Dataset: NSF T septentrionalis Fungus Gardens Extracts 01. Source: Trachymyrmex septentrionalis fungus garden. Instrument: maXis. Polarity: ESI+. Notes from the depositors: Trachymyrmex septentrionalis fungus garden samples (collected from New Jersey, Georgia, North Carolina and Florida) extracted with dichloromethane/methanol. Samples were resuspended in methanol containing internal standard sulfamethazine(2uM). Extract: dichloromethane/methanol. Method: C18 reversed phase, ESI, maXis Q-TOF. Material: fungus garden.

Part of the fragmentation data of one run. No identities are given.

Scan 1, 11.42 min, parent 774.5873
195.003 23 | 279.240 8 |
285.011 8 | 299.055 9 |
300.057 7 | 319.128 8 |
329.190 7 | 337.276 7 |
355.072 10 | 491.353 12 |
495.271 8 | 495.447 7 |
505.425 8 | 534.981 24 |
545.378 8 | 554.216 8 |
555.002 7 | 577.498 11 |
579.240 8 | 591.532 7 |
600.505 8 | 601.505 7 |
645.550 32 | 646.549 26 |
671.534 7 | 679.444 7 |
685.499 8 | 687.521 59 |
688.520 15 | 715.517 9 |
770.590 13 | 771.495 7 |
771.565 10 | 771.604 16 |
772.560 11 | 774.588 100

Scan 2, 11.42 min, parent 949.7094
191.112 5 | 266.997 5 |
277.144 6 | 277.215 6 |
279.233 6 | 293.211 16 |
302.073 5 | 320.230 7 |
344.146 6 | 346.280 6 |
349.239 6 | 351.218 5 |
351.251 6 | 494.383 5 |
538.432 5 | 577.541 7 |
611.464 8 | 619.521 5 |
623.433 6 | 627.997 5 |
643.459 7 | 647.424 6 |
777.555 5 | 785.674 5 |
786.632 6 | 823.522 5 |
827.578 6 | 881.697 8 |
887.610 5 | 899.703 5 |
914.696 6 | 945.667 6 |
946.706 16 | 947.702 37 |
947.912 5 | 949.708 100

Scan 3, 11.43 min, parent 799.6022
175.145 6 | 223.089 6 |
225.110 11 | 257.241 7 |
289.181 6 | 325.230 8 |
348.216 10 | 394.440 6 |
462.323 5 | 496.375 6 |
499.328 12 | 506.354 6 |
517.354 9 | 543.345 7 |
545.382 8 | 551.331 7 |
563.476 5 | 590.550 8 |
603.539 7 | 669.496 6 |
685.442 11 | 685.533 11 |
709.497 6 | 711.503 9 |
731.569 29 | 732.581 17 |
732.661 9 | 738.517 7 |
743.453 11 | 755.579 15 |
784.632 5 | 795.548 7 |
796.586 7 | 797.554 14 |
797.612 16 | 799.606 100

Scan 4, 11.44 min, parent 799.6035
189.096 6 | 195.023 6 |
225.116 15 | 261.225 6 |
287.170 6 | 310.301 6 |
322.096 5 | 407.235 7 |
475.355 6 | 513.326 6 |
517.365 5 | 521.381 5 |
522.371 7 | 543.360 7 |
545.390 5 | 578.541 5 |
599.496 6 | 607.374 6 |
648.595 5 | 680.430 6 |
693.489 6 | 709.500 10 |
711.526 7 | 716.555 7 |
731.581 26 | 732.571 9 |
738.557 6 | 755.573 8 |
795.563 6 | 795.595 8 |
796.608 13 | 797.544 9 |
797.603 9 | 797.876 6 |
797.904 8 | 799.608 100

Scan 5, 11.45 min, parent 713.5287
269.096 16 | 309.273 11 |
330.240 8 | 355.077 8 |
392.127 12 | 451.050 6 |
467.360 12 | 483.314 11 |
505.183 8 | 505.380 7 |
533.479 4 | 544.507 15 |
571.462 7 | 589.467 20 |
589.652 13 | 590.453 11 |
590.504 12 | 591.548 6 |
592.553 8 | 592.921 12 |
612.503 9 | 614.480 7 |
619.462 6 | 645.538 100 |
646.546 21 | 647.551 17 |
664.472 4 | 668.501 5 |
693.590 8 | 709.586 6 |
710.454 18 | 710.599 16 |
710.642 10 | 710.682 10 |
711.523 9 | 711.599 8

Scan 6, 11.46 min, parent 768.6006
195.002 9 | 203.130 7 |
207.105 8 | 236.149 12 |
332.168 7 | 344.224 9 |
369.308 8 | 390.252 9 |
453.356 11 | 456.371 15 |
469.354 23 | 474.378 87 |
475.373 13 | 494.341 9 |
510.419 9 | 512.372 13 |
513.365 11 | 551.496 7 |
577.516 8 | 578.519 7 |
580.533 9 | 680.504 24 |
681.521 9 | 685.506 18 |
732.575 12 | 733.583 9 |
734.592 100 | 735.593 37 |
736.603 12 | 748.555 16 |
750.587 65 | 751.590 25 |
752.589 7 | 764.589 7 |
765.628 12 | 766.576 32

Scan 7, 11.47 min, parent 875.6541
185.019 4 | 189.094 4 |
207.122 4 | 227.123 4 |
236.906 4 | 251.200 5 |
280.154 4 | 285.245 5 |
291.216 4 | 304.155 4 |
316.095 7 | 327.176 4 |
369.304 4 | 466.310 4 |
563.452 4 | 564.461 5 |
573.494 4 | 577.498 4 |
579.417 7 | 583.393 5 |
590.488 4 | 591.506 6 |
603.535 10 | 705.486 5 |
713.968 4 | 738.504 4 |
757.611 4 | 763.521 4 |
815.584 5 | 816.617 4 |
871.685 9 | 872.672 9 |
873.096 5 | 873.637 22 |
873.721 5 | 875.656 100

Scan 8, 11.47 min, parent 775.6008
195.001 7 | 197.001 6 |
197.078 6 | 224.067 5 |
228.094 7 | 239.233 11 |
284.099 5 | 355.082 7 |
359.023 11 | 385.334 5 |
414.268 6 | 421.332 5 |
457.364 7 | 460.946 7 |
496.356 5 | 498.383 6 |
499.384 5 | 509.285 6 |
513.361 6 | 519.364 8 |
521.376 9 | 579.519 5 |
599.524 5 | 630.496 5 |
645.542 5 | 671.516 6 |
686.510 8 | 687.514 27 |
688.515 11 | 733.490 6 |
753.632 5 | 759.755 6 |
772.622 6 | 773.481 5 |
773.587 35 | 775.602 100

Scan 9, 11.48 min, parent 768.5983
195.004 16 | 198.977 8 |
207.017 7 | 236.148 21 |
341.292 9 | 453.349 8 |
456.365 9 | 457.381 7 |
470.368 7 | 474.380 100 |
475.381 22 | 482.377 11 |
485.186 7 | 494.351 11 |
496.374 10 | 497.365 11 |
512.357 19 | 577.527 10 |
578.535 7 | 579.532 12 |
628.491 11 | 645.542 20 |
669.509 7 | 680.513 19 |
681.494 7 | 712.534 7 |
732.583 9 | 733.582 11 |
734.591 88 | 735.595 36 |
750.402 7 | 750.589 82 |
751.596 43 | 752.595 14 |
764.885 6 | 766.576 13

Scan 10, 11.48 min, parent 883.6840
167.075 10 | 217.108 11 |
233.188 13 | 277.211 10 |
281.131 18 | 297.116 9 |
319.216 14 | 321.169 13 |
325.084 8 | 326.275 9 |
339.100 10 | 343.193 9 |
350.180 9 | 355.209 12 |
443.090 9 | 509.376 8 |
530.364 11 | 575.460 12 |
577.527 9 | 581.439 10 |
586.407 11 | 601.401 9 |
616.546 8 | 625.018 12 |
625.432 9 | 627.450 8 |
628.475 12 | 759.601 17 |
767.567 10 | 788.614 9 |
829.610 11 | 879.633 11 |
880.716 14 | 881.252 15 |
881.682 100 | 881.811 12

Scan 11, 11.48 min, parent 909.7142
207.094 11 | 210.134 10 |
225.043 29 | 239.092 13 |
279.237 9 | 285.010 13 |
299.064 14 | 313.115 16 |
314.143 11 | 341.020 15 |
342.016 9 | 347.113 10 |
355.070 11 | 356.067 27 |
357.069 14 | 359.036 16 |
360.023 10 | 402.982 8 |
403.177 10 | 408.171 12 |
408.234 11 | 429.081 17 |
430.097 20 | 432.082 11 |
444.194 9 | 445.122 10 |
475.002 9 | 577.512 14 |
611.469 21 | 613.471 27 |
905.616 12 | 905.676 25 |
906.640 33 | 906.673 38 |
907.700 100 | 909.704 81

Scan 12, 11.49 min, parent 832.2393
221.086 9 | 225.042 17 |
226.042 6 | 239.095 23 |
240.096 8 | 255.119 4 |
266.996 5 | 281.049 21 |
285.011 8 | 286.008 7 |
299.059 44 | 300.062 15 |
301.065 4 | 341.018 12 |
344.975 5 | 355.069 100 |
356.069 38 | 357.068 15 |
359.027 24 | 360.026 9 |
373.079 7 | 415.036 23 |
416.036 8 | 429.085 13 |
431.083 7 | 489.057 9 |
575.386 4 | 760.610 5 |
797.586 5 | 829.651 6 |
830.625 7

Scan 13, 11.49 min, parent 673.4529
370.148 22 | 386.348 12 |
414.373 12 | 433.309 14 |
476.468 9 | 507.362 10 |
508.441 14 | 521.445 14 |
587.282 12 | 603.485 6 |
615.495 100 | 616.506 18 |
617.493 39 | 657.567 12 |
659.063 10 | 669.580 11 |
670.422 18 | 670.586 21 |
671.532 12 | 673.457 5

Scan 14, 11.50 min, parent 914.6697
195.095 5 | 227.133 5 |
250.183 14 | 273.183 6 |
309.093 5 | 311.120 13 |
345.152 5 | 363.184 5 |
390.152 6 | 401.351 5 |
408.168 7 | 409.203 5 |
439.232 7 | 466.220 7 |
504.252 10 | 505.347 6 |
514.337 5 | 525.379 5 |
570.535 6 | 590.491 5 |
630.474 5 | 632.422 7 |
711.615 5 | 731.383 5 |
746.514 7 | 759.589 7 |
794.583 6 | 833.249 5 |
855.620 5 | 909.696 5 |
910.719 23 | 911.212 6 |
911.707 16 | 912.654 37 |
912.731 25 | 914.669 100

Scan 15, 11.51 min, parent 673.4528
191.033 7 | 266.232 4 |
275.267 7 | 290.206 10 |
377.323 10 | 403.236 10 |
429.292 10 | 453.356 11 |
459.108 10 | 507.266 6 |
551.500 7 | 559.409 6 |
559.521 7 | 605.525 9 |
615.437 8 | 615.497 100 |
616.494 26 | 617.528 8 |
653.553 7 | 670.613 12 |
670.650 9 | 671.439 5 |
671.518 9 | 671.553 9 |
671.619 9

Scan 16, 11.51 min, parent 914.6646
275.202 5 | 309.089 5 |
311.111 6 | 323.223 4 |
349.238 5 | 355.075 4 |
359.066 5 | 363.166 5 |
403.179 4 | 403.983 4 |
409.168 5 | 446.284 4 |
465.226 4 | 514.322 4 |
555.028 6 | 556.023 4 |
593.375 5 | 615.487 9 |
656.475 4 | 672.502 5 |
702.606 4 | 707.461 4 |
757.531 4 | 785.629 4 |
846.636 5 | 855.667 6 |
857.599 5 | 865.739 5 |
883.607 5 | 910.712 16 |
911.027 4 | 911.646 10 |
911.741 24 | 912.666 29 |
912.736 16 | 914.672 100

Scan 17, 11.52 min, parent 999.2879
223.063 21 | 224.065 7 |
225.048 5 | 239.090 5 |
281.051 13 | 285.012 11 |
299.060 29 | 300.062 6 |
341.019 9 | 342.013 5 |
355.069 100 | 356.070 33 |
357.067 20 | 358.070 6 |
359.025 35 | 360.029 14 |
361.026 13 | 371.103 26 |
372.097 11 | 373.093 10 |
415.046 5 | 429.085 47 |
430.085 15 | 431.089 14 |
445.125 7 | 446.124 5 |
448.113 5 | 503.095 5 |
504.103 4 | 997.755 5

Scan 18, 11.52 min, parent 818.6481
207.140 5 | 223.126 5 |
224.160 5 | 262.146 8 |
280.149 7 | 363.277 7 |
415.231 6 | 447.264 6 |
478.303 7 | 524.404 8 |
530.366 5 | 535.411 8 |
549.402 8 | 551.409 7 |
558.391 8 | 559.388 6 |
579.527 6 | 595.394 11 |
660.506 7 | 706.522 30 |
707.457 10 | 707.513 8 |
707.545 9 | 708.514 5 |
757.606 20 | 758.588 13 |
759.598 16 | 760.604 9 |
761.640 6 | 803.695 6 |
814.639 20 | 815.559 8 |
815.612 10 | 816.574 19 |
816.639 9 | 818.652 100

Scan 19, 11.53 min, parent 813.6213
193.082 11 | 194.077 9 |
201.057 7 | 209.078 10 |
217.037 6 | 219.057 8 |
221.074 7 | 237.110 15 |
239.102 6 | 247.060 6 |
258.118 10 | 293.065 6 |
295.078 19 | 296.091 6 |
320.119 6 | 339.148 6 |
351.133 6 | 354.279 6 |
369.268 7 | 390.803 6 |
393.310 9 | 423.186 6 |
469.342 8 | 507.343 9 |
531.360 11 | 536.435 7 |
557.389 7 | 577.522 6 |
599.536 6 | 611.560 6 |
710.497 6 | 757.592 31 |
758.601 19 | 759.609 11 |
811.605 15 | 813.619 100

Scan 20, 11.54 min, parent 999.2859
223.061 18 | 225.043 13 |
239.091 7 | 281.049 12 |
282.055 7 | 283.053 6 |
285.008 18 | 295.104 5 |
297.083 6 | 299.060 48 |
300.057 18 | 301.058 5 |
303.016 5 | 341.018 10 |
343.008 5 | 355.069 100 |
356.071 63 | 357.069 28 |
358.067 6 | 359.027 48 |
360.026 6 | 361.019 5 |
371.100 46 | 372.101 14 |
373.088 24 | 374.095 6 |
392.166 5 | 415.042 13 |
429.091 58 | 430.089 22 |
431.090 10 | 445.126 12 |
447.117 6 | 504.109 5 |
995.733 6 | 997.767 6

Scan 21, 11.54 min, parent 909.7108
197.076 14 | 239.094 24 |
257.194 17 | 263.200 16 |
266.998 26 | 272.163 18 |
274.080 16 | 295.112 26 |
300.060 18 | 314.133 15 |
326.971 15 | 329.171 17 |
333.198 14 | 340.100 18 |
341.015 15 | 344.154 15 |
357.062 21 | 359.029 43 |
390.149 100 | 391.154 27 |
392.167 22 | 395.167 14 |
408.161 25 | 425.164 14 |
429.090 54 | 431.092 18 |
462.957 17 | 464.223 17 |
612.420 17 | 624.495 18 |
905.648 17 | 905.689 32 |
906.624 18 | 906.693 42 |
907.684 40 | 909.718 77

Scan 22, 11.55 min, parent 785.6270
185.076 2 | 205.189 2 |
210.972 2 | 247.243 3 |
303.198 2 | 317.219 2 |
343.232 2 | 353.069 2 |
369.373 2 | 410.717 3 |
474.378 3 | 477.299 3 |
481.388 5 | 503.367 12 |
504.366 3 | 571.506 2 |
601.317 2 | 603.530 2 |
604.538 5 | 615.494 4 |
616.499 6 | 616.558 3 |
619.550 3 | 625.514 12 |
626.526 4 | 649.452 2 |
653.768 3 | 654.716 3 |
659.615 2 | 665.412 3 |
695.513 2 | 764.644 2 |
782.604 3 | 783.612 21 |
784.120 5 | 785.625 100

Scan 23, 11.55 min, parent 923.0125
197.088 7 | 219.143 6 |
221.082 7 | 273.180 14 |
285.010 5 | 291.189 6 |
313.285 10 | 341.029 6 |
355.073 5 | 429.081 6 |
448.199 7 | 489.319 6 |
504.263 8 | 522.335 7 |
532.324 5 | 579.534 7 |
588.376 13 | 611.462 6 |
631.487 6 | 702.463 7 |
728.508 6 | 750.652 8 |
757.608 10 | 790.004 6 |
833.827 6 | 848.650 6 |
857.672 5 | 859.644 5 |
866.677 7 | 868.744 7 |
884.701 8 | 918.710 10 |
919.651 39 | 919.736 9 |
920.642 31 | 923.016 100

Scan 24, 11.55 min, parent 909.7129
208.034 13 | 225.056 14 |
226.048 12 | 299.056 12 |
301.047 13 | 309.091 11 |
341.018 15 | 356.060 11 |
357.067 12 | 359.026 20 |
362.160 13 | 372.149 11 |
388.135 16 | 390.161 33 |
399.217 13 | 408.165 16 |
419.031 16 | 429.088 27 |
430.088 24 | 433.087 10 |
464.228 17 | 465.238 11 |
611.465 13 | 613.476 14 |
620.536 10 | 637.508 11 |
665.530 12 | 773.916 10 |
855.614 14 | 905.639 11 |
905.696 23 | 906.697 35 |
907.633 20 | 907.701 70 |
907.889 10 | 909.715 100

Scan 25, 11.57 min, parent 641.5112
167.993 7 | 310.266 8 |
321.268 8 | 385.306 6 |
469.303 7 | 474.957 5 |
565.061 12 | 615.605 7 |
638.569 9 | 639.659 5 |
641.506 100

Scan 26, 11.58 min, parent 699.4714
221.109 7 | 222.188 12 |
285.010 6 | 299.059 15 |
307.257 9 | 309.281 7 |
341.011 5 | 433.226 8 |
441.228 6 | 452.324 5 |
557.446 7 | 561.489 9 |
577.522 6 | 641.442 5 |
641.514 100 | 642.513 31 |
643.513 14 | 659.978 6 |
695.641 4 | 696.640 10 |
699.461 10

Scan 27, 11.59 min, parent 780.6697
184.073 17 | 194.998 22 |
215.129 10 | 243.116 10 |
247.245 25 | 265.258 38 |
285.009 9 | 319.267 11 |
339.286 49 | 340.289 23 |
372.337 11 | 389.345 9 |
407.352 13 | 467.228 9 |
479.376 59 | 480.369 11 |
481.383 100 | 482.393 12 |
498.377 10 | 502.349 13 |
517.353 8 | 590.462 11 |
595.459 9 | 603.535 73 |
604.519 9 | 604.549 13 |
642.510 25 | 694.097 8 |
705.598 9 | 706.502 10 |
745.634 37 | 746.634 24 |
759.452 9 | 764.597 10 |
776.582 10 | 777.613 11

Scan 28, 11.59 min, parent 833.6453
207.020 3 | 221.082 9 |
224.140 3 | 225.046 6 |
239.097 12 | 240.099 4 |
241.091 4 | 253.142 6 |
267.000 4 | 281.045 7 |
283.150 8 | 285.008 10 |
299.064 15 | 300.059 4 |
341.017 3 | 343.011 6 |
355.070 25 | 356.068 20 |
357.075 15 | 358.073 6 |
359.028 16 | 360.028 6 |
361.023 3 | 369.125 7 |
415.039 7 | 416.028 6 |
419.001 3 | 429.095 6 |
490.046 4 | 577.403 8 |
787.648 4 | 829.600 4 |
830.629 7 | 831.625 13 |
831.695 5 | 833.642 100

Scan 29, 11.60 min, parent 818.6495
200.982 7 | 241.109 6 |
243.997 6 | 251.127 7 |
253.146 8 | 278.074 12 |
285.094 6 | 296.083 10 |
313.086 11 | 314.087 6 |
323.148 8 | 341.177 6 |
357.065 8 | 387.162 8 |
404.887 6 | 425.227 8 |
464.258 8 | 487.340 7 |
535.375 9 | 550.410 10 |
551.406 10 | 561.375 5 |
653.412 5 | 660.518 5 |
662.539 18 | 681.508 5 |
706.512 16 | 707.470 15 |
707.522 13 | 757.585 10 |
759.613 14 | 814.611 8 |
815.037 5 | 815.642 15 |
816.615 11 | 818.650 100

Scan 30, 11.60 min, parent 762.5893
184.112 8 | 192.062 7 |
247.238 6 | 265.249 6 |
325.155 7 | 339.286 10 |
339.311 9 | 340.293 11 |
392.278 12 | 407.348 7 |
448.347 16 | 456.362 8 |
481.388 26 | 482.391 9 |
483.414 8 | 492.328 15 |
496.358 9 | 499.368 6 |
577.521 13 | 601.518 10 |
603.542 13 | 604.459 12 |
605.473 6 | 606.485 19 |
629.471 6 | 641.508 9 |
642.539 10 | 649.600 8 |
650.457 38 | 706.617 12 |
731.568 10 | 732.561 6 |
759.614 35 | 760.606 61 |
761.064 7 | 762.589 100

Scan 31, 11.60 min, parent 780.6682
184.068 30 | 198.973 16 |
225.044 14 | 238.231 20 |
247.240 24 | 248.244 14 |
265.261 14 | 272.240 17 |
287.992 15 | 332.124 15 |
339.286 89 | 416.035 13 |
479.361 34 | 481.392 100 |
482.391 46 | 483.392 22 |
501.357 35 | 509.380 23 |
525.349 15 | 603.532 47 |
604.540 43 | 625.506 21 |
626.544 16 | 628.567 15 |
641.506 30 | 642.525 41 |
732.563 21 | 745.633 31 |
746.634 30 | 750.584 19 |
751.589 14 | 759.583 14 |
760.611 21 | 761.606 20 |
778.589 13 | 778.665 14

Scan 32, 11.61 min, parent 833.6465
221.084 4 | 239.098 4 |
253.098 2 | 265.144 2 |
268.990 3 | 281.051 4 |
282.050 2 | 283.050 2 |
283.149 8 | 284.160 3 |
286.999 2 | 299.065 4 |
300.065 3 | 336.161 2 |
344.981 2 | 355.066 12 |
356.072 5 | 357.063 2 |
359.033 3 | 360.031 3 |
400.986 3 | 416.044 2 |
506.402 2 | 507.390 2 |
535.396 3 | 545.385 2 |
547.364 3 | 553.491 2 |
573.389 2 | 577.403 6 |
578.406 5 | 579.530 2 |
829.621 7 | 830.622 13 |
831.633 15 | 833.645 100

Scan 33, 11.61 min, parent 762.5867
184.071 7 | 242.115 6 |
245.155 7 | 260.171 5 |
271.092 6 | 290.203 5 |
301.170 6 | 334.125 9 |
336.212 6 | 339.344 6 |
340.288 6 | 341.308 5 |
380.200 13 | 418.269 5 |
447.258 5 | 448.345 7 |
477.344 7 | 481.400 8 |
482.399 19 | 492.337 9 |
494.364 6 | 604.454 9 |
606.474 32 | 607.485 17 |
641.518 10 | 642.502 9 |
642.769 10 | 643.524 10 |
650.453 11 | 651.468 16 |
678.603 5 | 730.568 6 |
745.643 7 | 759.599 22 |
760.612 20 | 762.583 100

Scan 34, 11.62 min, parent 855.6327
210.120 5 | 228.180 5 |
239.236 4 | 256.126 5 |
258.015 4 | 279.120 11 |
281.136 10 | 283.050 5 |
425.145 4 | 475.308 4 |
481.397 4 | 506.397 5 |
521.369 5 | 553.399 9 |
573.376 5 | 573.426 4 |
575.386 13 | 577.506 8 |
579.518 5 | 600.396 5 |
603.544 10 | 625.518 8 |
645.553 4 | 671.672 4 |
745.584 4 | 755.570 4 |
784.631 4 | 785.613 16 |
786.625 7 | 810.029 5 |
813.662 5 | 819.905 4 |
820.686 5 | 852.632 7 |
853.638 27 | 855.632 100

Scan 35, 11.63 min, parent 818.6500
215.169 5 | 240.102 5 |
255.231 5 | 264.243 5 |
282.128 6 | 313.089 8 |
323.150 5 | 351.133 6 |
352.165 7 | 392.271 4 |
432.135 5 | 437.277 7 |
479.392 6 | 485.354 6 |
523.401 7 | 523.441 5 |
524.400 5 | 548.390 8 |
549.391 4 | 551.421 7 |
552.406 5 | 554.405 5 |
576.383 5 | 660.511 6 |
662.542 14 | 670.646 4 |
706.528 23 | 715.558 5 |
758.585 5 | 814.630 9 |
815.592 9 | 815.648 10 |
816.233 7 | 816.604 12 |
816.897 10 | 818.653 100

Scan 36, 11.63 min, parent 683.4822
225.078 6 | 251.230 5 |
282.281 8 | 300.059 5 |
303.216 4 | 322.206 7 |
336.255 4 | 359.020 5 |
359.253 5 | 365.312 4 |
385.314 8 | 405.222 6 |
409.772 7 | 411.355 4 |
479.314 5 | 495.267 17 |
496.270 9 | 551.327 20 |
552.331 7 | 607.385 4 |
609.434 5 | 615.492 100 |
616.496 61 | 617.500 19 |
618.614 6 | 649.405 4 |
667.643 6 | 680.472 10 |
681.585 7

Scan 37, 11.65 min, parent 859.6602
239.229 2 | 241.253 2 |
253.143 3 | 255.123 4 |
256.117 2 | 266.256 2 |
276.263 2 | 283.153 4 |
335.218 2 | 355.064 2 |
400.351 2 | 401.366 2 |
457.368 2 | 495.393 2 |
506.408 2 | 523.404 2 |
532.411 4 | 573.381 3 |
576.415 2 | 577.415 3 |
578.414 4 | 578.530 2 |
599.397 2 | 603.412 4 |
604.416 2 | 793.488 2 |
797.679 2 | 798.617 2 |
839.591 2 | 840.727 3 |
855.639 9 | 855.707 2 |
856.634 13 | 857.560 2 |
857.646 25 | 859.664 100

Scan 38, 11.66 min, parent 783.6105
184.072 7 | 198.977 7 |
234.179 8 | 302.073 10 |
339.280 12 | 359.062 9 |
365.181 9 | 389.347 7 |
479.390 9 | 480.378 12 |
482.388 14 | 501.353 23 |
502.358 21 | 502.407 7 |
503.363 9 | 568.423 15 |
589.043 8 | 603.528 7 |
615.499 14 | 616.509 10 |
618.507 10 | 625.529 8 |
625.577 8 | 641.537 12 |
642.531 9 | 701.520 9 |
709.634 7 | 750.586 9 |
752.567 8 | 762.630 7 |
780.581 12 | 780.643 6 |
781.179 7 | 781.639 8 |
781.821 9 | 783.612 100

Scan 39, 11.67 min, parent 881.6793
247.822 5 | 251.139 4 |
274.216 4 | 275.214 4 |
303.089 5 | 305.978 3 |
312.311 6 | 313.272 5 |
319.223 5 | 339.288 4 |
342.248 3 | 395.217 4 |
547.405 4 | 565.491 4 |
571.486 3 | 575.391 4 |
575.419 4 | 585.462 5 |
587.464 8 | 588.464 4 |
599.418 4 | 600.393 5 |
625.438 5 | 627.453 7 |
628.453 6 | 632.500 3 |
636.531 3 | 813.635 5 |
821.537 4 | 839.669 3 |
847.664 5 | 861.700 4 |
878.667 9 | 878.826 3 |
879.660 16 | 881.674 100

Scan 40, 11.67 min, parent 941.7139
261.214 9 | 321.278 9 |
339.281 8 | 363.182 7 |
368.106 12 | 373.188 7 |
410.215 9 | 419.219 11 |
461.207 8 | 575.405 11 |
600.470 7 | 607.507 7 |
611.448 7 | 627.453 9 |
628.474 8 | 657.442 7 |
658.455 9 | 661.486 8 |
667.467 8 | 680.375 7 |
706.611 7 | 713.516 7 |
758.554 8 | 800.607 7 |
853.621 8 | 871.609 10 |
881.677 10 | 883.621 7 |
909.687 7 | 937.682 18 |
937.721 14 | 938.681 12 |
938.728 17 | 939.159 7 |
939.699 52 | 941.706 100
